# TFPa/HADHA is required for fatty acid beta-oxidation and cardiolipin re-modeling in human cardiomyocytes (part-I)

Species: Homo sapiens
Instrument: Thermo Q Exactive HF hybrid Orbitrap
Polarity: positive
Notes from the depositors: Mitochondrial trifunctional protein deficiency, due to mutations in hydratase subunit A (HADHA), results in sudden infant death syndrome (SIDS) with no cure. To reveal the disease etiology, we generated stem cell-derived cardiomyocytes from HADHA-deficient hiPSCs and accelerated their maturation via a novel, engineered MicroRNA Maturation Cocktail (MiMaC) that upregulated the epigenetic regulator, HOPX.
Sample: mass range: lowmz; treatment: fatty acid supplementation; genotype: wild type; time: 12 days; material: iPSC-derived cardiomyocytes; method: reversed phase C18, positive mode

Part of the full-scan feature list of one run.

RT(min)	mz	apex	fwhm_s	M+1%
4.01	279.1410	1.7e5	7	-
4.02	814.5595	7.7e5	4	52
4.02	233.1122	3.7e5	10	-
4.02	662.5122	3.0e5	3	37
4.02	592.4335	3.0e5	3	35
4.03	819.5150	5.9e5	4	54
4.03	797.5330	2.9e5	4	47
4.03	437.4101	1.8e5	3	-
4.03	338.2773	1.7e5	3	-
4.04	1153.7201	1.4e6	3	65
4.04	1175.7017	1.0e6	3	56
4.04	1197.6842	3.2e5	3	81
4.04	778.5380	2.8e5	4	-
4.04	700.5723	2.7e5	3	49
4.04	483.4410	2.0e5	5	43
4.05	712.5280	9.7e5	3	43
4.06	675.5439	1.4e6	4	45
4.06	697.5260	2.9e5	3	45
4.06	214.1086	2.0e5	12	-
4.07	594.4491	2.7e5	3	40
4.07	214.0705	2.4e5	12	-
4.07	135.0838	4.9e5	32	-
4.09	788.5438	3.8e5	3	-
4.09	793.4983	2.7e5	3	43
4.09	196.1802	1.8e5	4	-
4.10	776.2324	1.3e6	2	63
4.10	728.5229	4.6e5	3	43
4.10	547.5199	4.5e5	6	-
4.10	864.5744	3.6e5	3	53
4.10	531.4885	3.2e5	3	47
4.10	211.1935	3.2e5	12	-
4.10	869.5305	1.8e5	2	64
4.10	579.2928	1.8e5	5	-
4.10	187.0615	6.1e5	49	-
4.10	216.9227	3.6e5	6	-
4.10	226.9512	2.8e5	15	-
4.10	755.5411	2.8e5	3	29
4.11	817.2761	2.4e5	3	85
4.13	187.0575	4.0e5	45	-
4.14	723.5412	1.6e6	2	45
4.14	769.4990	9.8e5	3	48
4.14	206.0893	7.8e5	76	-
4.14	804.5532	6.0e5	6	59
4.14	435.3596	4.5e5	2	26
4.14	352.2482	4.4e5	44	23
4.14	381.2830	3.5e5	27	-
4.14	791.4815	3.5e5	3	64
4.14	338.2327	2.7e5	27	-
4.14	311.2580	2.3e5	4	-
4.15	819.5145	1.3e6	3	51
4.15	764.5437	1.2e6	4	39
4.15	313.2736	9.9e5	4	21
4.15	747.5171	6.4e5	4	57
4.15	841.4974	5.2e5	3	40
4.15	845.5305	4.5e5	5	46
4.15	561.5350	4.1e5	3	27
4.15	545.5040	3.9e5	3	31
4.15	842.5841	2.4e5	4	-
4.15	522.4645	2.1e5	2	22
4.15	867.5136	2.0e5	2	44
4.15	279.1409	2.0e5	4	-
4.15	700.4893	1.9e5	2	-
4.15	448.3502	1.7e5	14	-
4.16	130.1613	3.6e5	7	-
4.16	340.3570	2.2e5	3	-
4.17	538.3680	4.3e5	5	33
4.17	797.5327	1.7e6	3	47
4.17	389.3050	5.8e5	4	31
4.17	823.5483	4.5e5	5	48
4.17	779.5176	3.7e5	2	-
4.17	463.3785	2.0e5	2	-
4.18	942.4619	1.7e6	4	71
4.18	840.5746	1.2e6	5	61
4.18	557.1853	4.9e5	2	-
4.18	778.5379	3.8e5	3	-
4.18	788.5438	3.6e5	3	-
4.18	599.2317	2.8e5	2	-
4.18	239.1152	2.5e5	3	-
4.18	836.9572	2.4e5	4	-
4.19	984.5086	1.7e6	3	53
4.19	217.3392	1.6e6	3	19
4.19	217.3461	1.0e6	3	16
4.19	217.5900	9.7e5	3	-
4.19	221.5956	7.7e5	3	-
4.19	927.4255	7.4e5	3	-
4.19	217.5968	6.6e5	3	-
4.19	928.4403	6.4e5	4	70
4.19	907.3288	5.4e5	4	54
4.19	221.6026	4.8e5	3	-
4.19	221.8465	4.8e5	3	-
4.19	998.5240	3.2e5	2	62
4.19	221.8534	2.9e5	2	-
4.19	949.3118	2.8e5	2	-
4.19	599.5032	2.8e5	2	-
4.19	912.4154	2.6e5	3	-
4.19	387.2894	2.4e5	3	-
4.20	935.7522	7.6e5	3	65
4.20	481.3769	2.5e5	3	-
4.20	367.3358	2.4e5	3	-
4.20	457.3884	1.1e6	3	32
4.20	894.3650	4.5e5	3	-
4.20	138.0912	2.0e5	3	-
4.22	755.5197	1.6e6	3	50
4.22	495.3443	2.5e5	3	-
4.22	558.5093	2.3e5	2	-
4.22	559.5196	1.3e6	4	33
4.22	502.4464	9.4e5	4	34
4.22	448.3906	3.5e5	4	35
4.22	226.2166	2.6e5	9	-
4.23	817.4964	1.2e6	3	41
4.23	544.4938	1.9e5	4	-
4.23	925.7466	1.8e5	2	-
4.24	469.3652	7.1e5	3	44
4.24	818.5911	6.6e5	5	49
4.24	492.4407	6.3e5	3	33
4.24	875.4554	2.3e5	2	-
4.24	860.6378	2.0e5	3	65
4.24	723.5405	1.8e5	3	-
4.24	811.4832	1.8e5	3	-
4.25	427.3780	4.3e5	4	45
4.25	444.4048	4.2e5	4	40
4.25	854.5697	3.5e5	4	74
4.25	472.4363	3.3e5	2	32
4.25	383.3308	2.4e5	3	-
4.25	856.3056	1.7e5	3	99
4.25	561.5352	3.4e5	3	-
4.25	242.1206	2.5e5	25	-
4.25	210.0583	2.1e5	4	-
4.26	903.4979	9.0e5	4	45
4.26	677.5591	5.7e5	3	43
4.26	549.4879	3.2e5	3	31
4.26	393.2899	2.8e5	16	-
4.26	419.3154	2.0e5	5	-
4.27	738.5645	4.7e5	3	44
4.27	734.5700	3.7e5	3	48
4.27	279.1520	3.5e5	5	-
4.27	748.5493	3.0e5	4	36
4.27	897.4839	2.5e5	3	25
4.27	905.5930	2.2e5	2	-
4.28	187.0616	6.0e5	23	-
4.28	281.1649	5.0e5	76	-
4.28	200.0737	4.9e5	25	-
4.28	129.1022	5.4e5	46	-
4.28	447.3831	4.8e5	3	-
4.28	188.6310	3.1e5	3	-
4.28	814.5951	3.0e5	3	54
4.28	875.6521	2.7e5	2	-
4.28	214.0697	2.3e5	4	-
4.28	188.6364	1.9e5	3	-
4.28	214.1482	1.8e5	5	-
4.28	798.5711	1.7e5	4	-
4.29	776.5201	1.1e6	4	51
4.29	447.3468	5.4e5	16	-
4.29	135.0837	4.9e5	34	-
4.29	195.1226	2.4e5	7	-
4.29	489.4417	1.9e5	2	-
4.30	661.2468	2.3e5	5	-
4.31	365.3050	2.3e5	4	-
4.32	478.3890	1.4e6	23	-
4.32	492.4046	6.4e5	16	42
4.32	573.5352	3.5e5	4	-
4.32	929.5124	6.1e5	5	-
4.32	857.5150	5.5e5	4	59
4.32	711.5406	2.5e5	2	44
4.32	142.0039	2.0e5	6	-
4.32	879.4956	1.7e5	2	-
4.33	774.5654	8.5e5	3	52
4.33	214.1016	8.0e5	19	-
4.33	212.0741	3.0e5	27	-
4.33	170.0964	2.5e5	10	-
4.33	445.3672	2.1e5	3	42
4.34	575.5033	1.6e6	4	47
4.34	852.5587	1.2e6	5	46
4.34	236.1675	9.7e5	23	-
4.34	835.5331	6.2e5	4	48
4.34	930.6050	4.7e5	3	40
4.34	703.5745	2.3e5	4	-
4.34	923.4999	2.2e5	2	59
4.34	214.0704	1.7e5	3	-
4.35	214.0800	1.2e6	32	-
4.35	187.0575	4.2e5	24	-
4.35	844.6054	3.1e5	3	34
4.35	279.1410	2.2e5	21	-
4.35	721.5858	1.2e6	3	60
4.35	363.2890	5.8e5	4	28
4.35	182.6311	4.7e5	3	-
4.35	182.6364	3.0e5	3	-
4.35	930.5158	2.9e5	5	41
4.35	405.3723	2.3e5	4	-
4.35	340.2929	2.2e5	4	-
4.35	182.8820	1.9e5	3	-
4.35	184.0734	1.8e5	5	-
4.35	387.2893	1.7e5	3	-
4.36	816.5751	1.1e6	4	50
4.36	747.6014	6.7e5	3	46
4.36	821.5313	4.4e5	6	55
4.36	799.5482	4.3e5	3	50
4.36	840.5739	4.0e5	3	58
4.36	784.5123	4.0e5	5	-
4.36	854.5651	2.0e5	4	-
4.36	561.5350	1.9e5	4	-
4.36	464.4099	1.9e5	2	-
4.36	492.4407	1.7e5	3	-
4.37	752.5199	1.8e6	6	49
4.37	675.7582	2.1e5	4	-
4.37	614.4086	1.8e5	12	-
4.38	716.2288	4.8e5	3	-
4.38	479.3925	4.7e5	23	25
4.38	717.2303	3.7e5	3	-
4.38	718.2287	3.6e5	2	33
4.38	726.5052	2.6e5	4	42
4.38	436.3418	1.7e6	22	-
4.38	559.5200	5.4e5	3	30
4.40	878.5749	1.2e6	3	53
4.40	861.5482	5.0e5	3	49
4.41	601.5189	1.3e6	4	41
4.41	883.5304	8.4e5	3	59
4.41	810.5274	4.1e5	5	51
4.41	905.5125	3.3e5	3	56
4.41	928.5897	1.9e5	5	57
4.41	782.4956	1.8e5	5	-
4.41	325.2203	1.0e6	22	-
4.41	856.5848	5.8e5	4	53
4.41	760.5129	5.5e5	5	40
4.42	131.1623	1.8e6	33	6
4.42	213.2320	2.0e5	2	-
4.43	164.1362	3.6e5	128	-
4.43	788.5452	1.7e5	3	-
4.44	692.5222	3.3e5	4	32
4.44	279.1769	1.8e5	22	-
4.44	413.2660	1.1e6	13	-
4.44	481.4729	8.1e5	4	29
4.44	300.1445	5.3e5	76	-
4.44	258.0975	2.6e5	16	-
4.44	568.5773	2.1e5	3	45
4.44	740.5586	1.7e5	3	-
4.45	741.5521	1.5e6	4	45
4.45	196.1800	1.8e5	9	-
4.46	214.1086	1.8e5	9	-
4.47	664.5275	1.9e6	4	40
4.47	802.5357	1.8e6	4	57
4.47	686.5103	2.1e5	3	-
4.47	201.6386	4.7e5	3	-
4.47	414.2694	3.2e5	12	-
4.47	125.1073	2.9e5	24	-
4.47	201.6446	2.9e5	3	-
4.47	198.1766	2.7e5	19	-
4.47	861.5482	2.6e5	5	-
4.47	201.8895	2.4e5	3	-
4.47	189.1349	2.3e5	6	-
4.47	896.5371	2.2e5	3	25
4.47	860.4930	2.1e5	3	48
4.47	844.5239	2.1e5	4	29
4.47	712.5273	1.7e5	2	-
4.47	850.6061	1.7e5	3	-
4.48	214.0740	3.9e5	73	-
4.48	886.5096	3.8e5	4	73
4.48	786.5286	3.6e5	9	-
4.48	804.0441	1.8e5	3	-
4.48	829.0519	1.8e5	3	-
4.48	196.1592	1.7e5	16	-
4.49	738.5070	4.3e5	5	50
4.49	338.2326	2.9e5	22	-
4.49	900.6011	2.3e5	4	56
4.49	214.0706	2.1e5	5	-
4.50	214.1016	9.0e5	5	-
4.50	214.1052	3.2e5	23	-
4.50	836.4944	2.6e5	6	-
4.50	765.5471	2.2e5	3	-
4.50	259.1473	2.4e5	10	-
4.50	787.5310	1.7e5	4	-
4.51	832.5849	1.3e6	4	47
4.51	766.5599	9.3e5	3	37
4.51	842.5901	8.0e5	4	51
4.51	847.5465	4.9e5	3	44
4.51	188.0547	4.2e5	23	-
4.51	389.3050	3.8e5	4	39
4.51	825.5637	2.8e5	3	44
4.51	764.5445	2.7e5	4	-
4.51	575.5036	2.6e5	4	42
4.51	265.1435	2.4e5	34	-
4.51	317.1147	2.3e5	14	-
4.51	793.4961	2.2e5	3	80
4.51	869.5285	1.8e5	4	67
4.52	1046.6594	1.3e6	3	61
4.52	313.2734	9.9e5	4	19
4.52	1024.6769	8.6e5	4	60
4.52	771.5146	7.4e5	3	51
4.52	749.5328	7.1e5	4	40
4.52	437.3454	5.3e5	22	20
4.52	464.3733	2.5e5	6	-
4.52	371.2404	1.8e5	7	-
4.53	323.1965	2.6e5	6	-
4.53	380.2793	1.3e6	23	27
4.53	352.2481	4.6e5	23	-
4.53	585.5240	1.9e5	2	-
4.53	890.5743	1.7e5	2	-
4.54	627.5350	6.7e5	4	-
4.54	690.5432	2.4e5	3	-
4.54	810.6015	1.9e5	4	34
4.54	435.3217	1.8e5	7	29
4.55	904.5908	7.4e5	3	-
4.55	850.2518	6.5e5	3	85
4.55	1181.7512	5.5e5	4	75
4.55	573.5353	4.6e5	4	53
4.55	862.5094	4.5e5	3	55
4.55	845.5548	2.5e5	3	-
4.55	445.3673	2.4e5	5	30
4.55	889.5267	1.7e5	2	-
4.56	195.6387	6.8e5	4	-
4.56	144.1747	5.3e5	88	-
4.56	909.5471	4.7e5	3	41
4.56	805.0520	3.9e5	3	-
4.56	195.8895	3.2e5	4	-
4.56	887.5642	3.1e5	2	38
4.56	872.5368	2.5e5	2	44
4.56	195.8953	2.1e5	4	-
4.56	794.0614	2.1e5	1	-
4.56	790.5339	2.0e5	2	69
4.56	821.5276	2.0e5	3	-
4.56	214.0706	1.9e5	4	-
4.56	469.3650	2.8e5	3	-
4.56	511.4722	2.3e5	4	-
4.57	195.6445	4.3e5	4	-
4.57	826.6070	3.2e5	3	-
4.58	797.5293	1.8e6	2	42
4.58	819.5122	5.0e5	2	62
4.58	429.3725	4.3e5	11	-
4.58	714.5431	2.6e5	4	46
4.58	820.6040	2.1e5	2	-
4.58	714.5065	1.9e5	2	-
4.58	718.5381	4.9e5	6	49
4.58	752.5209	3.7e5	3	51
4.58	611.5405	3.5e5	3	55
4.58	788.6263	2.4e5	3	-
4.59	740.5597	7.0e5	3	39
4.59	871.5700	3.9e5	3	54
4.59	728.5680	3.6e5	5	-
4.59	856.5828	2.5e5	2	57
4.59	787.5297	2.1e5	4	-
4.60	688.5278	2.6e5	3	-
4.60	738.5087	2.4e5	2	-
4.61	723.5506	3.2e5	4	-
4.62	124.9998	9.3e5	4	-
4.62	708.7213	8.4e5	2	-
4.62	698.4858	8.1e5	3	-
4.62	681.3285	7.0e5	4	-
4.62	176.3917	6.4e5	4	-
4.62	304.2106	5.1e5	4	-
4.62	343.2858	4.4e5	4	-
4.62	176.3965	4.1e5	4	-
4.62	189.1400	3.3e5	4	-
4.62	176.1460	1.8e6	4	-
4.62	1076.8419	1.0e6	5	137
4.62	726.9270	6.3e5	3	-
4.62	189.1349	4.8e5	4	-
4.62	703.9145	4.7e5	4	-
4.62	727.9812	3.7e5	3	-
4.62	189.3862	1.9e5	4	-
4.63	722.5480	5.3e5	4	75
4.63	1065.8488	4.3e5	3	118
4.65	1078.3426	3.8e5	5	-
4.65	888.5681	2.7e5	3	-
4.65	341.3054	2.7e5	3	-
4.65	1077.8407	1.2e6	5	-
4.65	790.5358	2.8e5	2	-
4.65	226.2165	2.2e5	8	-
4.66	551.5029	1.1e6	5	40
4.66	726.0596	9.8e5	6	-
4.66	721.5866	7.7e5	4	64
4.66	905.5934	5.8e5	4	-
4.66	811.5334	4.9e5	4	61
4.66	767.5770	4.7e5	3	-
4.66	754.5352	2.4e5	2	-
4.67	793.5438	3.1e5	7	-
4.67	716.5546	2.6e5	2	-
4.67	432.2382	1.7e5	2	-
4.67	833.5151	3.7e5	2	46
4.67	772.5450	2.2e5	2	-
4.67	214.0324	1.7e5	10	-
4.68	828.5561	1.1e6	4	49
4.68	804.5512	1.0e6	4	41
4.68	862.6230	3.5e5	3	-
4.68	210.0582	2.0e5	3	-
4.68	414.2695	1.8e5	6	-
4.69	727.0377	5.4e5	2	59
4.69	242.1205	2.4e5	10	-
4.69	195.1227	2.2e5	3	-
4.69	214.0699	2.2e5	4	-
4.69	265.1434	2.0e5	2	-
4.71	729.0218	7.4e5	3	-
4.71	717.5289	6.5e5	3	100
4.71	779.5399	6.0e5	5	-
4.71	830.5663	5.8e5	3	67
4.71	786.4765	5.0e5	2	-
4.71	744.4933	4.4e5	2	-
4.71	796.5072	4.2e5	3	-
4.71	479.3925	3.9e5	6	-
4.71	130.1612	2.9e5	8	-
4.71	415.2112	1.8e5	5	-
